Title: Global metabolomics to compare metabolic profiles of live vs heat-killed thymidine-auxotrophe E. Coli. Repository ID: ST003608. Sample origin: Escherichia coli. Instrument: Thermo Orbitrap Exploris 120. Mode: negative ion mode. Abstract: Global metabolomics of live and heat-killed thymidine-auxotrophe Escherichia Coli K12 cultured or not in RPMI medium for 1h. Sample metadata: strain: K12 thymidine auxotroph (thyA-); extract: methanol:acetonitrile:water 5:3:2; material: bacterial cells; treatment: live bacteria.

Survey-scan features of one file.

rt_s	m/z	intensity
118	387.286	4.1e5
118	379.156	3.1e5
118	451.087	2.8e5
118	323.169	2.1e5
118	695.351	1.9e5
118	377.258	1.7e5
118	96.020	8.7e4
118	368.219	8.6e4
118	279.164	7.2e5
118	411.094	4.8e5
118	719.442	3.4e5
118	645.327	2.4e5
118	389.322	2.3e5
118	623.345	1.9e5
118	187.098	1.3e5
118	351.189	1.2e5
118	77.792	9.8e4
118	367.198	9.7e4
118	527.199	8.1e4
118	183.012	7.7e4
119	396.146	2.3e5
119	389.237	1.7e5
119	427.086	1.7e5
119	497.168	9.8e4
119	305.082	8.2e4
119	305.216	6.1e5
119	227.165	6.1e5
119	284.223	1.8e5
119	93.824	1.6e5
119	327.218	1.5e5
119	367.133	1.4e5
119	373.242	1.0e5
119	229.181	4.8e5
119	313.239	4.7e5
119	337.185	1.4e5
119	297.047	1.2e5
119	406.271	1.0e5
119	367.167	9.9e4
119	297.244	8.4e4
119	214.859	7.6e4
